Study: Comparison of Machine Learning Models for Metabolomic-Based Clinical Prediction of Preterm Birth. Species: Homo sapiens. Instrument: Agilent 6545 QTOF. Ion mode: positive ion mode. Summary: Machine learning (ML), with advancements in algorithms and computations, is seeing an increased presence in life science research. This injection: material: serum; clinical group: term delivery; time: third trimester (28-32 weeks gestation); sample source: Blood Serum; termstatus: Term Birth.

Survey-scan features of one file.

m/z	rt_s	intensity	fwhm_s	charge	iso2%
296.148	370	7.1e2	5	-	-
433.239	370	5.6e2	7	-	-
285.097	370	1.2e3	3	-	-
551.339	371	4.1e3	9	1	-
125.096	371	8.6e2	5	-	-
301.162	371	6.2e2	7	-	-
412.235	371	5.1e2	6	-	-
347.159	372	6.7e2	4	-	-
303.119	372	1.6e3	4	-	-
211.094	372	1.0e3	4	-	-
277.141	373	2.0e3	34	1	-
325.161	373	7.9e2	9	-	-
209.115	373	2.0e3	3	-	-
209.079	373	9.8e2	4	-	-
477.266	373	5.3e2	11	-	-
238.108	374	1.1e3	4	-	-
361.218	374	5.7e2	3	-	-
302.232	374	9.8e2	4	-	-
265.191	374	5.6e2	3	-	-
357.188	374	3.2e3	3	1	-
595.365	374	3.1e3	8	1	-
236.128	374	2.3e3	3	-	-
239.162	375	3.4e3	3	1	-
241.141	375	2.2e3	5	1	-
231.099	375	1.2e3	7	-	-
341.192	375	5.6e2	5	-	-
183.149	376	1.5e3	4	-	-
237.109	376	2.7e3	5	-	-
197.079	377	1.5e3	3	-	-
225.146	377	1.0e3	4	-	-
285.130	377	1.1e3	3	-	-
327.177	378	5.3e2	5	-	-
264.157	378	1.2e3	4	-	-
275.125	378	5.9e2	15	-	-
639.391	378	2.3e3	8	-	-
289.102	378	1.0e3	5	-	-
105.033	379	1.1e3	4	-	-
255.120	379	1.9e3	4	-	-
227.127	379	1.4e3	4	-	-
243.157	379	1.2e3	3	-	-
223.094	379	1.4e3	5	-	-
640.394	379	5.9e2	10	-	-
302.031	380	5.6e2	3	-	-
261.109	380	2.1e3	7	-	-
242.175	380	7.6e2	4	-	-
235.130	380	3.0e3	7	-	-
363.216	381	1.2e3	3	-	-
683.417	381	1.2e3	8	1	-
323.145	381	7.1e2	20	-	-
294.168	381	5.3e2	3	-	-
353.203	382	9.2e2	8	2	-
565.318	382	5.5e2	9	-	-
209.115	382	1.7e3	6	-	-
299.146	383	1.2e3	4	-	-
222.146	383	1.7e3	8	-	-
235.094	383	2.5e3	4	1	-
252.157	383	1.0e3	4	-	-
279.156	384	2.9e3	12	1	-
265.141	384	1.6e3	5	-	-
190.086	384	9.9e2	3	-	-
197.115	384	8.3e2	4	-	-
157.077	384	1.1e3	4	-	-
130.065	384	6.0e2	3	-	-
727.443	385	6.2e2	8	-	-
229.040	385	5.6e2	3	-	-
225.111	385	5.5e2	9	-	-
351.177	385	7.2e2	9	-	-
242.114	385	7.0e2	3	-	-
202.082	385	5.3e2	4	-	-
255.193	385	1.9e3	3	-	-
265.104	385	1.1e3	6	-	-
375.216	385	1.0e3	9	2	-
337.162	386	2.7e3	3	1	-
122.096	386	4.0e3	4	-	-
299.182	386	5.8e2	8	-	-
127.073	386	5.3e2	40	-	-
293.195	386	1.4e3	5	-	-
121.088	386	1.2e3	3	-	-
310.222	387	5.4e2	5	-	-
195.099	387	3.9e3	4	-	-
243.157	387	2.2e3	6	1	-
249.109	387	1.7e3	6	-	-
329.156	387	1.2e3	7	-	-
105.033	388	5.8e2	3	-	-
271.151	388	6.3e2	12	-	-
279.120	388	1.1e3	5	-	-
397.230	388	9.2e2	8	-	-
341.193	389	6.2e2	4	-	-
246.243	389	2.9e3	4	1	-
241.177	389	8.4e2	4	-	-
433.275	389	1.9e3	10	1	-
241.104	390	1.0e3	4	-	-
419.242	390	7.3e2	9	-	-
214.144	391	9.2e2	3	-	-
238.177	391	1.1e3	3	-	-
403.229	391	5.9e2	11	-	-
302.032	391	1.6e3	3	-	-
304.029	391	1.1e3	3	-	-
339.177	391	9.1e2	8	-	-
477.302	392	2.6e3	11	1	-
267.156	392	9.2e2	6	-	-
314.232	392	8.5e2	4	-	-
219.175	392	7.2e2	6	-	-
441.255	392	7.0e2	9	2	-
107.085	392	8.5e2	15	-	-
61.007	392	7.8e2	73	-	-
238.149	393	9.0e2	10	-	-
432.256	394	2.9e3	5	-	-
297.130	394	1.4e3	4	-	-
259.130	394	5.1e2	6	-	-
267.120	395	2.6e3	5	1	-
291.120	395	6.0e2	11	-	-
521.329	395	3.9e3	10	1	-
227.103	395	1.3e3	3	-	-
219.099	395	1.0e3	4	-	-
253.141	395	3.3e3	6	1	-
263.125	396	3.1e3	6	1	-
122.096	396	2.8e3	5	-	-
144.138	396	2.6e3	4	-	-
193.120	396	2.2e3	7	-	-
208.133	396	7.8e2	4	-	-
211.133	396	7.0e2	5	-	-
160.112	396	5.3e2	4	-	-
206.117	396	6.5e2	4	-	-
236.162	396	6.5e2	3	-	-
329.192	396	5.9e2	21	-	-
273.109	397	7.8e2	4	-	-
170.575	397	6.1e2	5	-	-
387.234	397	2.2e3	6	1	-
261.169	397	9.1e2	3	-	-
311.109	397	9.0e2	3	-	-
241.141	397	5.1e2	7	-	-
285.166	397	2.2e3	3	1	-
305.134	397	1.0e3	5	-	-
565.354	398	3.5e3	9	1	-
328.180	398	1.0e3	11	-	-
243.158	398	1.5e3	4	-	-
287.183	398	7.4e2	3	-	-
178.122	398	6.6e2	7	-	-
156.138	398	7.8e2	3	-	-
214.143	399	1.2e3	4	-	-
331.209	399	1.0e3	7	-	-
285.130	399	3.4e3	4	1	-
369.142	400	5.7e2	4	-	-
401.167	400	2.7e3	3	1	-
227.126	400	1.7e3	4	-	-
113.096	400	5.1e2	3	-	-
609.381	400	3.5e3	8	1	-
289.096	400	1.4e3	3	-	-
131.001	400	7.5e2	3	-	-
109.101	401	2.4e3	4	-	-
142.562	401	1.8e3	4	-	-
653.407	401	2.6e3	8	-	-
205.084	401	1.1e3	16	-	-
183.101	402	3.7e3	12	-	-
123.081	402	2.0e3	19	-	-
170.154	402	1.0e3	4	-	-
654.410	402	7.1e2	9	-	-
360.211	403	1.2e3	9	-	-
271.115	404	3.6e3	5	-	-
375.234	404	1.3e3	5	-	-
265.177	404	1.1e3	5	-	-
238.142	404	5.4e2	3	-	-
208.134	405	2.6e3	4	-	-
697.433	405	1.6e3	8	1	-
253.177	405	7.5e2	5	-	-
269.172	405	6.1e2	9	-	-
301.162	405	5.2e2	7	-	-
297.130	406	1.1e3	4	-	-
155.107	406	5.1e2	8	-	-
741.458	406	8.8e2	8	1	-
257.172	406	1.1e3	5	-	-
241.151	407	6.1e2	4	-	-
237.146	407	4.0e3	4	1	-
261.109	407	2.8e3	4	-	-
177.089	407	8.7e2	6	-	-
226.974	407	6.6e2	3	-	-
90.008	407	5.8e2	88	-	-
382.224	407	1.7e3	9	2	-
356.218	407	5.4e2	3	-	-
193.120	408	1.7e3	4	-	-
419.260	408	7.4e2	6	-	-
334.237	408	2.1e3	4	1	-
112.059	408	6.2e2	4	-	-
251.125	408	1.6e3	6	-	-
404.237	408	1.6e3	9	2	-
173.165	408	5.5e2	4	-	-
267.120	409	1.6e3	4	-	-
231.099	409	1.1e3	4	-	-
126.549	409	8.5e2	4	-	-
131.541	409	5.2e2	4	-	-
217.082	409	8.2e2	3	-	-
234.112	409	6.9e2	3	-	-
210.146	410	3.0e3	4	1	-
426.250	410	1.3e3	10	2	-
188.165	410	1.2e3	4	-	-
323.182	410	6.9e2	10	-	-
213.112	410	9.0e2	5	-	-
235.094	410	6.0e2	6	-	-
448.264	411	1.2e3	9	2	-
339.177	411	6.4e2	6	-	-
122.964	411	9.6e2	88	-	-
353.192	411	5.3e2	8	-	-
219.174	412	8.6e2	4	-	-
470.277	413	9.4e2	8	2	-
369.141	413	1.4e3	4	-	-
264.158	413	9.6e2	3	-	-
389.213	413	7.0e2	9	-	-
319.117	414	8.5e2	4	-	-
219.098	414	6.8e2	5	-	-
146.565	414	6.4e2	7	-	-
255.162	414	5.2e2	3	-	-
230.175	415	3.7e3	6	1	-
259.054	415	1.4e3	3	-	-
447.271	415	8.5e2	3	-	-
271.151	415	2.5e3	4	1	-
212.019	415	1.1e3	4	-	-
132.549	415	1.0e3	4	-	-
142.056	415	6.3e2	4	-	-
177.127	415	5.3e2	6	-	-
241.075	415	2.4e3	3	-	-
113.963	415	1.9e3	92	-	-
125.096	415	1.1e3	4	-	-
157.122	415	1.1e3	4	-	-
222.102	415	9.5e2	2	-	-
355.172	415	8.1e2	4	-	-
323.145	415	7.6e2	11	-	-
153.091	415	7.2e2	4	-	-
180.138	415	6.8e2	4	-	-
223.130	415	6.7e2	7	-	-
298.073	415	6.4e2	3	-	-
302.044	415	5.7e2	4	-	-
185.118	416	3.5e3	3	-	-
137.096	416	1.1e3	7	-	-
449.211	416	9.8e2	3	-	-
289.141	416	8.7e2	7	-	-
203.127	416	6.6e2	3	-	-
282.101	416	6.3e2	4	-	-
107.085	416	5.2e2	4	-	-
149.540	416	5.1e2	2	-	-
244.190	416	2.1e3	4	-	-
492.290	416	8.0e2	8	-	-
202.120	416	6.1e2	4	-	-
226.181	417	2.6e3	3	1	-
291.120	417	1.0e3	6	-	-
219.138	417	7.5e2	4	-	-
223.094	417	7.7e2	5	-	-
423.198	418	1.8e3	4	1	-
158.154	418	1.6e3	3	-	-
355.208	418	6.2e2	4	-	-
279.039	418	1.1e3	3	-	-
193.120	419	1.1e3	6	-	-
160.957	419	5.5e2	57	-	-
433.240	419	5.2e2	10	-	-
256.130	419	7.3e2	4	-	-
328.247	419	8.4e2	4	-	-
313.161	419	7.6e2	4	-	-
305.135	419	5.2e2	12	-	-
265.104	420	8.6e2	5	-	-
68.993	420	3.0e3	88	-	-
132.004	420	1.3e3	88	-	-
316.248	420	1.2e3	3	-	-
247.130	420	6.8e2	20	-	-
259.130	420	7.7e2	6	-	-
139.112	420	6.9e2	9	-	-
337.161	420	5.9e2	9	-	-
151.148	421	6.3e2	6	-	-
96.960	421	6.2e2	54	-	-
169.086	421	1.7e3	13	-	-
209.151	421	1.4e3	5	-	-
253.141	422	2.2e3	5	-	-
265.141	422	1.6e3	15	-	-
123.117	422	8.2e2	7	-	-
121.101	422	7.2e2	14	-	-
167.107	422	6.4e2	8	-	-
284.185	422	7.9e2	3	-	-
186.149	422	6.6e2	3	-	-
442.336	423	8.4e2	7	-	-
207.099	423	5.4e2	5	-	-
283.151	423	1.4e3	4	-	-
173.165	423	5.4e2	4	-	-
337.197	423	9.1e2	4	-	-
211.133	424	6.3e2	6	-	-
313.198	424	1.4e3	4	-	-
292.152	424	1.0e3	4	-	-
236.162	424	9.4e2	10	-	-
425.310	424	5.3e2	5	-	-
223.131	424	5.1e2	6	-	-
249.146	425	2.1e3	13	1	-
292.190	425	9.4e2	3	-	-
291.120	425	2.1e3	4	-	-
251.162	425	1.1e3	17	-	-
253.105	425	2.5e3	4	1	-
579.370	425	2.3e3	10	1	-
269.172	425	7.2e2	6	-	-
461.271	425	6.1e2	15	-	-
142.976	426	6.2e2	50	-	-
285.130	426	2.6e3	5	-	-
251.125	426	2.2e3	12	1	-
219.099	426	8.8e2	4	-	-
623.396	426	2.1e3	10	1	-
191.164	426	8.3e2	4	-	-
285.203	427	7.8e2	4	-	-
491.316	427	1.6e3	9	1	-
171.138	427	5.7e2	3	-	-
153.127	427	8.3e2	3	-	-
253.178	428	2.1e3	4	-	-
535.344	428	1.5e3	12	-	-
711.448	428	1.3e3	10	-	-
490.297	428	2.9e3	6	-	-
341.193	429	2.7e3	6	1	-
667.422	429	2.1e3	9	-	-
411.245	429	1.8e3	10	-	-
389.232	429	1.7e3	8	2	-
269.136	429	1.2e3	6	-	-
367.218	429	1.2e3	9	-	-
755.474	429	8.8e2	9	1	-
81.521	429	6.6e2	39	-	-
423.199	429	1.2e3	4	-	-
145.065	429	1.2e3	4	-	-
433.760	429	7.4e2	10	-	-
117.069	429	6.9e2	4	-	-
163.075	429	3.3e3	9	1	-
411.747	429	7.4e2	10	-	-
142.041	429	7.1e2	4	-	-
668.425	429	6.0e2	11	-	-
121.528	429	6.0e2	4	-	-
270.206	429	5.8e2	4	-	-
433.260	430	1.8e3	10	-	-
221.153	430	5.6e2	6	-	-
294.158	431	2.9e3	3	2	-
587.309	431	2.2e3	2	1	-
329.104	431	1.8e3	3	1	18
359.137	431	1.7e3	4	-	-
185.570	431	1.4e3	4	2	-
171.101	431	1.2e3	3	-	-
328.096	431	1.1e3	3	-	-
183.519	431	9.1e2	3	-	-
243.136	431	6.9e2	5	-	-
311.037	431	6.1e2	4	-	-
799.499	431	6.1e2	9	-	-
300.095	431	5.9e2	3	-	-
287.058	431	4.1e3	3	1	35
263.161	431	2.4e3	7	1	-
158.154	431	2.3e3	3	-	-
583.217	431	2.0e3	3	1	30
227.059	431	1.9e3	4	-	-
239.164	431	1.9e3	4	-	-
309.039	431	1.6e3	4	-	-
125.096	431	1.2e3	3	-	-
382.144	431	8.8e2	4	-	-
292.211	431	8.0e2	3	-	-
203.094	431	6.3e2	4	-	-
369.122	431	5.7e2	4	-	-
204.033	431	5.6e2	4	-	-
320.183	431	7.7e2	4	-	-
430.780	431	5.7e2	10	-	-
373.219	432	2.6e3	5	-	-
380.279	432	6.1e2	4	-	-
321.166	432	1.3e3	5	-	-
311.146	432	8.2e2	8	-	-
301.198	432	8.1e2	12	-	-
477.786	432	6.0e2	9	-	-
455.271	433	1.6e3	9	2	-
300.198	433	5.3e2	4	-	-
353.193	433	8.3e2	5	-	-
477.285	433	1.4e3	8	-	-
466.314	433	6.8e2	3	-	-
499.298	434	9.9e2	9	-	-
285.166	434	1.3e3	6	-	-
521.812	434	5.3e2	9	-	-
339.177	434	8.5e2	6	-	-
488.300	434	6.5e2	5	-	-
478.351	434	6.0e2	3	-	-
263.123	435	3.2e3	5	1	-
266.145	435	2.5e3	3	2	-
248.117	435	6.2e2	2	-	-
521.311	435	7.8e2	8	-	-
543.322	435	5.5e2	9	-	-
241.141	435	3.3e3	4	1	-
347.208	435	2.9e3	2	2	-
131.002	435	2.8e3	5	-	-
291.156	435	1.7e3	8	-	-
320.101	435	1.7e3	4	-	-
217.119	435	1.5e3	5	-	-
313.096	435	1.2e3	4	-	-
521.262	435	9.9e2	3	-	-
246.119	435	9.1e2	3	-	-
175.080	435	7.8e2	5	-	-
330.263	435	7.5e2	3	-	-
490.222	435	6.9e2	2	-	-
230.144	435	5.7e2	2	-	-
219.159	436	3.7e3	3	1	-
127.112	436	2.9e3	4	-	-
188.000	436	2.8e3	4	-	-
170.084	436	1.5e3	3	-	-
172.028	436	1.4e3	4	-	-
255.114	436	1.1e3	4	-	-
167.143	436	1.8e3	4	-	-
327.140	436	1.4e3	6	-	-
